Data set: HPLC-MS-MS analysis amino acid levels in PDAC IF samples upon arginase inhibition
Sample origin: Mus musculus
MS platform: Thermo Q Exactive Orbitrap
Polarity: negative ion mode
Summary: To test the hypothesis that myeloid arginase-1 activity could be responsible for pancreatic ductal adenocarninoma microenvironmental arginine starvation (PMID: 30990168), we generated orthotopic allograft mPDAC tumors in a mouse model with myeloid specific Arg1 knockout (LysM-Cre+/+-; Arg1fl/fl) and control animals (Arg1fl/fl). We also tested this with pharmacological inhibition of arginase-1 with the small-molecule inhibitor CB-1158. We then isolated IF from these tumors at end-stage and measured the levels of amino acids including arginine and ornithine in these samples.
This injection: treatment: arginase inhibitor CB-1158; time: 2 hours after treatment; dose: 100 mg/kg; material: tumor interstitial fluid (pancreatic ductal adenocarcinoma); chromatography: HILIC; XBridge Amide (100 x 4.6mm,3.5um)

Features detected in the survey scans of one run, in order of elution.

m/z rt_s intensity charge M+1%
164.035 340 3.4e5 - -
205.035 340 2.9e5 - -
101.061 340 2.9e5 - -
329.234 340 2.7e5 1 22
353.234 340 2.3e5 - -
173.118 340 2.1e5 - -
201.150 340 1.9e5 - -
209.082 340 1.8e5 - -
114.020 340 1.7e5 - -
226.145 340 1.7e5 - -
250.166 340 1.6e5 - -
134.061 340 1.4e5 - -
315.197 340 1.4e5 - -
414.214 340 1.4e5 - -
193.108 340 1.0e5 - -
199.134 340 9.8e4 - -
317.197 340 9.4e4 - -
163.061 340 8.6e4 - -
87.020 340 7.8e4 - -
201.113 340 7.7e4 - -
162.056 340 7.0e4 - -
169.087 340 5.9e4 - -
399.188 340 5.0e4 - -
389.210 340 5.0e4 - -
250.145 340 4.9e4 - -
367.213 340 3.9e4 - -
309.207 340 3.7e4 - -
113.036 340 3.7e4 - -
239.129 340 3.3e4 - -
299.223 340 3.3e4 - -
249.149 340 3.2e4 - -
389.192 341 3.4e5 1 25
355.224 341 3.0e5 - -
498.290 341 1.3e5 - -
232.061 341 6.8e4 - -
255.160 341 6.5e4 - -
365.210 341 5.6e4 - -
127.077 341 5.5e4 - -
349.239 341 4.3e4 - -
243.009 341 4.3e4 - -
313.129 341 3.7e4 - -
154.051 341 3.4e4 - -
153.019 341 3.3e4 - -
203.129 341 2.9e4 - -
270.171 341 2.6e4 - -
315.218 341 2.6e4 - -
141.011 343 6.0e4 - -
80.965 343 5.2e4 - -
214.145 343 4.3e4 - -
222.114 343 4.1e4 - -
60.020 343 4.0e4 - -
321.138 343 4.0e4 - -
349.106 343 3.4e4 - -
164.986 343 3.4e4 - -
260.060 343 3.3e4 - -
129.011 344 3.7e5 - -
225.161 344 2.5e5 - -
79.957 344 5.0e4 - -
268.166 344 5.0e4 - -
154.037 344 4.7e4 - -
147.012 344 4.2e4 - -
117.929 344 3.7e4 - -
160.935 344 3.4e4 - -
308.008 344 3.0e4 - -
115.076 346 6.9e5 1 6
121.041 346 3.2e5 - -
309.029 346 2.7e5 - -
359.190 346 2.7e5 1 18
271.166 346 8.8e4 - -
361.180 346 8.3e4 - -
288.157 346 7.1e4 - -
181.062 346 6.4e4 - -
195.079 346 5.5e4 - -
345.119 346 4.5e4 - -
159.939 346 3.7e4 - -
331.192 346 3.6e4 - -
395.275 346 3.0e4 - -
175.025 346 2.9e4 - -
365.247 346 2.8e4 - -
120.032 346 2.6e4 - -
186.077 346 2.5e4 - -
193.087 346 2.1e4 - -
341.208 347 4.1e5 1 23
257.176 347 1.3e5 - -
391.978 347 6.1e4 - -
237.098 347 5.1e4 - -
87.045 347 4.9e4 - -
254.968 347 3.9e4 - -
267.027 347 3.7e4 - -
325.185 347 3.6e4 - -
120.057 347 3.5e4 - -
474.264 347 3.3e4 - -
381.265 347 2.5e4 - -
327.233 347 2.5e4 - -
240.101 349 1.1e5 - -
125.900 349 1.0e5 - -
167.878 349 9.4e4 - -
245.118 349 5.4e4 - -
210.932 349 4.7e4 - -
266.161 349 3.4e4 - -
132.954 349 2.7e4 - -
242.098 349 2.7e4 - -
115.046 349 2.6e4 - -
97.041 349 2.3e4 - -
229.108 349 2.2e4 - -
254.982 350 2.5e5 - -
183.066 350 1.3e5 - -
208.935 350 1.2e5 - -
204.124 350 9.9e4 - -
213.017 350 9.4e4 - -
193.051 350 4.7e4 - -
375.185 350 4.6e4 - -
60.020 350 4.5e4 - -
321.101 350 4.1e4 - -
358.224 350 4.0e4 - -
398.032 350 3.7e4 - -
119.947 350 3.3e4 - -
335.091 350 3.3e4 - -
172.999 350 3.2e4 - -
123.056 350 2.9e4 - -
83.037 350 2.8e4 - -
320.172 350 2.7e4 - -
105.960 350 2.7e4 - -
311.974 350 2.4e4 - -
464.315 352 4.9e5 1 23
197.043 352 1.4e5 - -
307.067 352 8.0e4 - -
160.040 352 7.8e4 - -
210.990 352 6.0e4 - -
253.075 352 5.4e4 - -
401.302 352 4.9e4 - -
247.134 352 3.9e4 - -
323.078 352 3.6e4 - -
473.218 352 2.7e4 - -
232.925 352 1.9e4 - -
454.293 353 2.5e5 1 27
278.153 353 1.9e5 - -
280.150 353 6.0e4 - -
115.044 353 5.6e4 - -
192.991 353 4.2e4 - -
172.062 353 3.7e4 - -
303.181 353 3.4e4 - -
286.049 353 3.3e4 - -
145.087 354 3.2e5 1 6
398.266 354 2.2e5 1 23
329.191 354 1.2e5 - -
391.286 354 1.0e5 - -
401.241 354 9.7e4 - -
416.193 354 7.1e4 - -
333.197 354 6.2e4 - -
217.048 354 4.3e4 - -
239.129 354 2.2e4 - -
462.299 356 3.9e5 1 21
136.991 356 2.8e5 - -
309.062 356 1.7e5 1 17
175.098 356 1.5e5 - -
332.059 356 9.5e4 - -
109.041 356 9.0e4 - -
126.033 356 8.6e4 - -
451.307 356 5.2e4 - -
268.023 356 2.9e4 - -
296.066 356 2.7e4 - -
224.056 356 2.2e4 - -
116.052 357 1.2e5 - -
356.104 357 1.1e5 - -
259.022 357 7.7e4 - -
299.052 357 7.2e4 - -
465.286 357 6.6e4 - -
419.221 357 5.5e4 - -
207.039 357 5.4e4 - -
319.104 357 4.4e4 - -
420.170 357 4.1e4 - -
197.032 357 4.1e4 - -
341.245 357 3.6e4 - -
296.082 357 3.3e4 - -
349.114 357 3.1e4 - -
418.171 357 3.0e4 - -
223.013 357 2.9e4 - -
407.202 357 2.7e4 - -
99.020 357 2.7e4 - -
237.008 357 2.2e4 - -
141.062 357 2.1e4 - -
213.186 357 1.8e4 - -
329.234 359 1.9e5 1 22
384.248 359 1.4e5 - -
460.284 359 1.1e5 1 24
312.226 359 5.9e4 - -
220.038 359 3.1e4 - -
129.030 359 2.9e4 - -
243.027 359 2.8e4 - -
365.210 359 2.8e4 - -
237.113 359 2.7e4 - -
215.093 359 2.5e4 - -
333.119 360 2.3e5 1 19
189.113 362 2.2e4 - -
383.244 363 6.3e5 - -
311.223 363 3.2e5 - -
263.041 363 2.0e5 - -
187.061 363 7.0e4 - -
383.003 363 5.6e4 - -
